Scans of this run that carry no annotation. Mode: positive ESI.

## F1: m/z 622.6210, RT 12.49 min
620.5303 ... 281
619.5157 ... 413
619.4053 ... 289
553.4536 ... 322
451.7286 ... 322
352.8807 ... 289
340.3504 ... 289
339.9469 ... 298
339.3336 ... 446
338.3791 ... 339
338.3417 ... 984
333.2073 ... 347
312.3347 ... 273
312.2890 ... 380
311.3033 ... 405
310.2643 ... 438
296.1795 ... 380
279.9805 ... 422
243.0966 ... 306
233.1468 ... 314
226.9746 ... 281
226.9476 ... 389
216.9448 ... 281
216.9193 ... 678
205.0402 ... 265
179.0708 ... 298
159.9747 ... 364
158.9625 ... 1000

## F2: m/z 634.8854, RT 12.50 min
632.5425 ... 37
632.3474 ... 33
631.5474 ... 37
573.1006 ... 34
554.4987 ... 58
543.4217 ... 46
438.1910 ... 42
437.1757 ... 38
363.6556 ... 37
362.9253 ... 145
330.1906 ... 44
315.7720 ... 35
315.1820 ... 33
311.2922 ... 38
297.1839 ... 43
295.0106 ... 42
294.9368 ... 55
265.0237 ... 41
228.9617 ... 87
227.9496 ... 44
227.0889 ... 37
226.9508 ... 1000
213.7871 ... 36
212.0197 ... 52
204.1018 ... 38
179.0046 ... 43
168.1083 ... 55
158.9657 ... 202

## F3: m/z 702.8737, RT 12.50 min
612.6669 ... 41
548.5758 ... 46
456.5020 ... 44
451.3154 ... 42
447.3200 ... 63
432.0590 ... 52
431.9349 ... 43
430.9124 ... 104
405.1877 ... 47
367.0734 ... 57
364.9615 ... 54
364.9349 ... 41
363.9374 ... 85
362.9267 ... 294
316.3232 ... 41
308.3061 ... 41
295.1541 ... 45
294.9373 ... 240
251.1165 ... 47
238.1913 ... 50
227.9545 ... 55
226.9515 ... 1000
209.7754 ... 62
166.0003 ... 43
158.9633 ... 169
153.1343 ... 42
135.0415 ... 50
135.0022 ... 130

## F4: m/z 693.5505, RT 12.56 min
669.2164 ... 225
649.3865 ... 203
633.4638 ... 209
570.8718 ... 253
556.2709 ... 302
539.5760 ... 247
538.5928 ... 225
524.4739 ... 220
502.8645 ... 214
473.0186 ... 236
414.2098 ... 280
395.2131 ... 225
366.8909 ... 209
362.9357 ... 203
340.3513 ... 269
329.2410 ... 209
327.2807 ... 203
326.2847 ... 214
324.7488 ... 247
311.9526 ... 286
294.9391 ... 231
282.9745 ... 198
282.3138 ... 313
270.9825 ... 225
226.9518 ... 1000
216.9206 ... 780
154.1328 ... 264
128.1314 ... 192

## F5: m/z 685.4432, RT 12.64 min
685.4354 ... 1000
683.6013 ... 384
682.6021 ... 152
665.5044 ... 172
651.3471 ... 200
645.3610 ... 156
621.2017 ... 164
553.3546 ... 176
546.4611 ... 192
545.4379 ... 168
543.5090 ... 184
542.5161 ... 160
479.1658 ... 176
473.4100 ... 168
465.2233 ... 236
431.2884 ... 148
374.3629 ... 148
339.2785 ... 148
325.2679 ... 256
323.0464 ... 156
321.2543 ... 188
294.2917 ... 172
264.1322 ... 152
252.1716 ... 176
227.9752 ... 184
226.9583 ... 236
164.0116 ... 224
93.0673 ... 224

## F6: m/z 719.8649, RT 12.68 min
717.5691 ... 304
660.2026 ... 156
656.4568 ... 169
652.5511 ... 274
650.5081 ... 160
611.4382 ... 160
582.8566 ... 207
577.5483 ... 160
534.8287 ... 160
518.4023 ... 177
515.1605 ... 156
498.9747 ... 152
447.2398 ... 198
379.9102 ... 177
378.3207 ... 152
362.9242 ... 181
340.2859 ... 160
326.2709 ... 156
311.9250 ... 291
310.9036 ... 224
243.9512 ... 207
242.9306 ... 316
227.9505 ... 186
226.9503 ... 1000
226.8828 ... 148
184.0752 ... 186
164.0079 ... 160
163.1126 ... 350

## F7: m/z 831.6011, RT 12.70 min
831.5989 ... 1000
827.7115 ... 399
803.1110 ... 307
711.6486 ... 248
694.8287 ... 255
693.5594 ... 373
625.3506 ... 274
577.5334 ... 281
501.4742 ... 281
498.8853 ... 301
494.8951 ... 274
434.8879 ... 274
430.9110 ... 994
420.9284 ... 288
420.8899 ... 373
389.3123 ... 294
362.9263 ... 680
352.8920 ... 444
268.9565 ... 274
264.9659 ... 261
263.1430 ... 405
251.2366 ... 294
226.9539 ... 686
216.9180 ... 490
200.9602 ... 294
184.0804 ... 346
175.1513 ... 366
158.9646 ... 314

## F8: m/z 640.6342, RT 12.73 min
640.6257 ... 1000
638.6001 ... 231
638.4714 ... 250
637.3846 ... 224
606.8965 ... 340
597.5107 ... 256
530.0274 ... 244
517.9217 ... 256
506.3764 ... 276
503.3598 ... 244
436.2077 ... 256
431.3445 ... 224
379.2298 ... 244
371.1664 ... 321
366.8947 ... 340
362.9421 ... 359
361.1873 ... 365
313.1623 ... 224
312.2946 ... 526
311.9211 ... 308
311.2938 ... 667
301.2025 ... 385
261.1849 ... 244
255.1673 ... 231
243.9633 ... 231
226.9502 ... 506
161.0840 ... 218
158.9605 ... 461

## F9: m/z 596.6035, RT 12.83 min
596.6002 ... 908
594.5671 ... 132
561.3763 ... 139
489.3215 ... 183
482.1108 ... 132
434.8954 ... 157
380.8965 ... 139
371.1505 ... 125
340.3546 ... 154
330.3314 ... 139
313.3298 ... 209
312.3274 ... 1000
312.2930 ... 135
311.2935 ... 282
311.2360 ... 135
306.2280 ... 190
304.1606 ... 125
298.2751 ... 143
259.0545 ... 157
253.8659 ... 139
226.9511 ... 311
208.9407 ... 132
186.1312 ... 179
169.1957 ... 157
158.9652 ... 249
155.0650 ... 183
140.0423 ... 187
120.9843 ... 146

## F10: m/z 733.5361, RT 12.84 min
689.4273 ... 271
676.4695 ... 554
671.0021 ... 253
665.5161 ... 265
594.4980 ... 283
590.5631 ... 271
579.4724 ... 271
578.5577 ... 265
578.4995 ... 380
570.8741 ... 319
569.4968 ... 319
516.4960 ... 253
498.8906 ... 416
455.2618 ... 337
430.9217 ... 428
409.2895 ... 283
394.8884 ... 259
366.9014 ... 313
363.9476 ... 301
362.9234 ... 422
341.3166 ... 265
339.2837 ... 440
339.2437 ... 271
325.0368 ... 271
226.9492 ... 1000
213.1825 ... 265
184.0693 ... 337
158.9628 ... 596

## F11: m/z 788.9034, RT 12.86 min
788.9021 ... 788
786.6146 ... 331
786.5508 ... 441
720.5742 ... 465
717.5583 ... 323
657.5878 ... 394
570.9227 ... 370
498.9020 ... 394
430.9165 ... 409
430.2794 ... 409
403.9600 ... 354
403.2048 ... 346
384.1298 ... 331
379.9114 ... 339
379.0440 ... 339
378.9007 ... 425
364.9278 ... 346
362.9234 ... 559
311.9352 ... 394
265.9769 ... 488
254.9767 ... 323
243.9432 ... 748
226.9508 ... 1000
224.1793 ... 449
184.0806 ... 480
163.0794 ... 323
135.0033 ... 504
125.1257 ... 370

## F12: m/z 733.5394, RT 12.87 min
731.3564 ... 131
730.3994 ... 147
699.4761 ... 160
680.4596 ... 163
677.5181 ... 137
677.4745 ... 212
676.4807 ... 396
676.4492 ... 180
669.2012 ... 160
634.8693 ... 177
610.8475 ... 131
600.5436 ... 134
578.4901 ... 160
498.8842 ... 225
465.3631 ... 131
463.3530 ... 147
457.8848 ... 137
430.9171 ... 183
370.2665 ... 150
362.9229 ... 278
325.0609 ... 134
319.2100 ... 121
301.2094 ... 127
294.9373 ... 127
248.9404 ... 124
226.9519 ... 1000
178.0269 ... 301
97.8821 ... 124

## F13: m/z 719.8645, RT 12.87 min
717.5316 ... 182
717.3370 ... 266
716.5276 ... 177
674.4338 ... 187
653.4071 ... 207
465.2558 ... 251
465.2238 ... 301
464.3510 ... 167
447.8998 ... 330
446.9154 ... 256
433.3172 ... 177
430.9282 ... 182
409.3425 ... 167
379.9241 ... 207
378.2583 ... 172
325.2742 ... 172
310.9102 ... 202
294.9358 ... 296
280.2976 ... 222
257.0708 ... 167
251.2334 ... 197
243.9469 ... 222
243.9241 ... 182
242.9244 ... 384
226.9521 ... 1000
204.0367 ... 271
158.9831 ... 172
158.9605 ... 335

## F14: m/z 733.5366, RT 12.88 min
702.8842 ... 168
678.4502 ... 354
676.4766 ... 190
589.2167 ... 263
579.4874 ... 233
578.4886 ... 366
566.8840 ... 384
535.5231 ... 216
466.2305 ... 168
431.9134 ... 190
430.9172 ... 328
426.9033 ... 267
386.9536 ... 207
381.2974 ... 164
364.2596 ... 164
362.9587 ... 164
362.9241 ... 474
345.0905 ... 185
341.3174 ... 207
339.2944 ... 190
227.9654 ... 164
226.9510 ... 1000
178.0270 ... 254
172.1922 ... 224
158.9668 ... 224
125.0946 ... 207
120.9693 ... 181
90.9740 ... 177

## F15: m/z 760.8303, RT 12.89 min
620.3077 ... 223
556.8694 ... 234
545.5065 ... 234
500.9272 ... 239
489.2699 ... 207
462.3562 ... 234
459.2054 ... 239
434.8756 ... 218
433.0360 ... 223
430.9226 ... 505
410.2165 ... 218
388.2968 ... 239
368.3174 ... 213
353.9215 ... 266
352.9015 ... 250
341.0602 ... 223
327.3530 ... 207
296.1156 ... 335
295.1117 ... 213
278.2570 ... 229
226.9498 ... 1000
219.2132 ... 223
212.2374 ... 239
207.8100 ... 207
184.0708 ... 234
158.9644 ... 516
143.1382 ... 207
123.0454 ... 261

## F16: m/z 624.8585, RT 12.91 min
622.6116 ... 673
622.5371 ... 174
622.4379 ... 161
559.4644 ... 157
552.3411 ... 169
505.3375 ... 174
498.9068 ... 190
359.0389 ... 165
358.3759 ... 174
351.2353 ... 186
340.3544 ... 178
339.3387 ... 161
337.9991 ... 190
312.3386 ... 157
311.2906 ... 459
298.9219 ... 178
287.9609 ... 194
284.9514 ... 190
276.9294 ... 182
268.9624 ... 186
237.8014 ... 157
235.1314 ... 165
235.0155 ... 186
226.9497 ... 1000
218.9241 ... 264
217.9246 ... 153
216.9221 ... 760
203.8545 ... 203

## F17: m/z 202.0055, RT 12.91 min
188.9858 ... 396
188.1282 ... 346
185.0960 ... 337
178.9875 ... 1000
159.0981 ... 465
143.0854 ... 257
121.9641 ... 287

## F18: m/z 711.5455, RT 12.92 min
708.6681 ... 277
708.4510 ... 284
708.1387 ... 372
668.4951 ... 304
608.3983 ... 284
571.5822 ... 284
570.4747 ... 297
558.5192 ... 297
557.5110 ... 872
556.5082 ... 703
515.8767 ... 331
511.0093 ... 318
502.8859 ... 318
472.1141 ... 351
440.1830 ... 277
417.6732 ... 318
363.3367 ... 459
362.9084 ... 507
326.2733 ... 311
325.2753 ... 358
294.9427 ... 297
285.3175 ... 372
226.9500 ... 1000
199.1761 ... 270
164.0048 ... 493
158.9630 ... 993
124.9475 ... 291
107.0833 ... 304

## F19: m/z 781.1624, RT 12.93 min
779.1584 ... 944
709.3627 ... 430
641.6494 ... 458
641.5520 ... 607
586.4671 ... 402
566.9056 ... 458
542.9258 ... 458
529.0887 ... 486
430.9190 ... 477
416.2847 ... 411
406.3256 ... 393
406.2174 ... 411
404.4075 ... 439
390.3015 ... 411
362.9306 ... 374
360.8922 ... 411
352.1719 ... 411
325.0498 ... 430
314.2083 ... 467
307.2963 ... 383
226.9811 ... 383
226.9500 ... 1000
184.0883 ... 477
177.0859 ... 439
164.0076 ... 664
160.8593 ... 393
158.9641 ... 355
122.9658 ... 439

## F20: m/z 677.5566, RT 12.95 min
677.5515 ... 1000
675.5610 ... 276
675.5217 ... 276
663.4453 ... 186
613.3375 ... 176
604.4046 ... 186
588.4050 ... 190
538.8599 ... 176
535.8630 ... 195
520.5726 ... 181
520.5182 ... 209
495.2751 ... 219
454.3332 ... 281
447.8994 ... 186
412.8102 ... 176
406.8590 ... 176
402.9489 ... 209
365.2657 ... 219
336.9253 ... 329
311.3029 ... 267
295.9475 ... 195
270.9725 ... 190
251.1197 ... 214
226.9506 ... 853
200.9489 ... 205
175.9602 ... 176
158.9604 ... 400
135.0022 ... 181

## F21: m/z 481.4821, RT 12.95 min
452.4825 ... 270
334.1382 ... 285
319.3448 ... 299
298.9249 ... 277
298.3165 ... 372
296.2932 ... 416
280.2574 ... 234
268.2619 ... 643
256.2644 ... 255
252.2263 ... 263
244.8120 ... 234
244.2615 ... 409
243.2460 ... 292
242.2498 ... 1000
241.2308 ... 606
240.2321 ... 649
226.2506 ... 314
224.2357 ... 416
216.9863 ... 285
215.2349 ... 372
214.2119 ... 248
208.9524 ... 270
198.9884 ... 277
187.1857 ... 307
181.0462 ... 219
158.9579 ... 277
133.0909 ... 248
132.9946 ... 234

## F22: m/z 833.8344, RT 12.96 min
830.6030 ... 74
790.5506 ... 78
774.5323 ... 76
770.9330 ... 76
703.8642 ... 74
634.8688 ... 92
606.2250 ... 78
573.0056 ... 83
498.8976 ... 194
490.8674 ... 79
431.9142 ... 89
430.9132 ... 601
430.8197 ... 72
430.6628 ... 94
362.9259 ... 1000
362.8407 ... 70
316.9359 ... 76
294.9446 ... 163
292.9441 ... 85
290.2000 ... 91
242.9266 ... 100
226.9871 ... 81
226.9514 ... 408
177.1044 ... 70
175.1301 ... 85
166.0722 ... 92
164.0076 ... 83
158.9674 ... 104

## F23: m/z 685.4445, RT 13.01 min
685.4377 ... 1000
683.6341 ... 315
683.5561 ... 309
682.6225 ... 322
564.5066 ... 322
548.5165 ... 248
547.5015 ... 269
546.4595 ... 275
524.4745 ... 255
514.1090 ... 269
507.3263 ... 255
387.3099 ... 315
361.2671 ... 356
353.8954 ... 302
348.9588 ... 275
343.2310 ... 275
329.2487 ... 295
325.2708 ... 309
319.1890 ... 335
313.2577 ... 242
311.3315 ... 369
311.2929 ... 275
307.1170 ... 275
226.9475 ... 960
181.9415 ... 302
164.0076 ... 309
158.9657 ... 269
125.0902 ... 349

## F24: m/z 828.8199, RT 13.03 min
826.5884 ... 249
782.5249 ... 203
762.5189 ... 322
761.5184 ... 491
760.5430 ... 243
744.8495 ... 215
689.5228 ... 203
638.8428 ... 215
571.8834 ... 209
548.2973 ... 203
545.4647 ... 215
490.8588 ... 220
488.8746 ... 508
430.9105 ... 226
420.8817 ... 249
404.2841 ... 282
403.9323 ... 209
362.9212 ... 480
354.8859 ... 232
353.9140 ... 220
352.8921 ... 215
286.9736 ... 249
270.9795 ... 220
268.9602 ... 294
249.1069 ... 237
242.9301 ... 209
226.9507 ... 1000
158.9663 ... 407

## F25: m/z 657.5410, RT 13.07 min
654.8657 ... 346
621.9022 ... 346
564.5568 ... 331
521.5073 ... 378
520.4974 ... 536
519.5029 ... 788
518.5339 ... 662
518.4890 ... 1000
501.4901 ... 386
500.4838 ... 496
487.3417 ... 323
406.9428 ... 307
406.8947 ... 339
326.1010 ... 323
312.3140 ... 417
311.2887 ... 630
280.2619 ... 378
263.2457 ... 354
262.2527 ... 346
227.9601 ... 441
226.9509 ... 803
222.1139 ... 315
181.9973 ... 339
163.1095 ... 378
158.9613 ... 771
140.0493 ... 559
135.0021 ... 370
111.1197 ... 441

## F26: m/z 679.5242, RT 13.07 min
679.5143 ... 1000
677.5546 ... 370
676.5415 ... 194
591.2495 ... 204
587.8737 ... 204
559.4821 ... 213
558.4932 ... 454
542.4972 ... 532
542.3878 ... 204
540.4711 ... 296
525.4816 ... 273
524.4797 ... 329
446.8893 ... 343
435.2312 ... 259
380.9028 ... 213
362.3366 ... 199
341.3091 ... 255
337.9406 ... 204
284.9750 ... 190
264.2696 ... 199
263.8882 ... 199
226.9509 ... 208
174.9378 ... 190
162.0258 ... 343
158.9613 ... 218
144.0171 ... 269
115.9835 ... 208
108.0901 ... 287

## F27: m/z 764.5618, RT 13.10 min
764.5587 ... 261
761.5287 ... 348
755.4805 ... 239
727.4866 ... 239
723.5291 ... 230
721.5466 ... 257
709.5281 ... 248
709.4968 ... 222
702.4904 ... 326
701.4965 ... 213
623.5099 ... 417
430.9179 ... 222
422.8839 ... 222
392.2836 ... 217
390.2968 ... 204
389.3076 ... 226
387.2896 ... 678
362.9237 ... 265
352.8937 ... 309
305.2400 ... 209
298.1545 ... 230
226.9483 ... 1000
189.1388 ... 283
184.0727 ... 804
178.0237 ... 204
167.8142 ... 213
164.0100 ... 335
158.9632 ... 665

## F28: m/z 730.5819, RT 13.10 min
709.8752 ... 174
677.4722 ... 546
676.4561 ... 876
636.7202 ... 181
624.8458 ... 284
594.5048 ... 192
579.4938 ... 167
578.4910 ... 571
502.9092 ... 199
462.2947 ... 160
392.2860 ... 220
362.9285 ... 234
340.2870 ... 248
339.2872 ... 667
307.2971 ... 206
298.9209 ... 163
294.9406 ... 206
294.3146 ... 177
230.9412 ... 216
226.9497 ... 1000
181.9998 ... 181
164.0047 ... 163
163.9385 ... 160
162.0189 ... 156
158.9633 ... 397
135.1163 ... 156
123.1177 ... 170
109.0973 ... 177

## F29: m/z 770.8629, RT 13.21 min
768.5462 ... 65
729.4628 ... 78
722.8129 ... 78
720.5483 ... 68
718.4134 ... 83
711.4381 ... 69
702.7992 ... 87
701.5641 ... 68
701.5027 ... 110
628.8518 ... 69
614.5821 ... 102
558.9434 ... 80
489.7447 ... 69
437.1886 ... 83
430.9126 ... 247
424.8958 ... 68
390.8442 ... 68
364.9551 ... 69
363.9244 ... 120
362.9250 ... 495
307.1829 ... 69
294.9385 ... 256
228.9513 ... 65
227.9566 ... 119
226.9500 ... 1000
184.0707 ... 220
158.9614 ... 84
139.0229 ... 63

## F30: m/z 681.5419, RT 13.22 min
679.5187 ... 117
614.4362 ... 87
558.4968 ... 59
545.5099 ... 61
544.5050 ... 237
543.4958 ... 459
542.4932 ... 1000
540.4737 ... 104
525.4915 ... 135
524.4794 ... 385
523.5160 ... 86
522.5106 ... 80
521.5054 ... 64
492.1774 ... 58
369.1803 ... 58
259.2157 ... 60
258.2158 ... 58
242.1958 ... 96
241.1934 ... 117
226.9513 ... 120
164.1483 ... 65
163.1472 ... 233
162.0283 ... 84
144.0188 ... 118
135.0092 ... 58
128.9545 ... 61
120.9692 ... 59
117.0701 ... 60

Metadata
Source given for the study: Bryozoan and Tunicates
Acquired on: maXis
Preparation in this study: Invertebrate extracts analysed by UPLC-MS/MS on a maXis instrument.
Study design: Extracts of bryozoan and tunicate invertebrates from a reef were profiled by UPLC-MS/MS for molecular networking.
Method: UPLC-MS/MS, maXis
Material: invertebrate extract (bryozoan or tunicate)
Dataset: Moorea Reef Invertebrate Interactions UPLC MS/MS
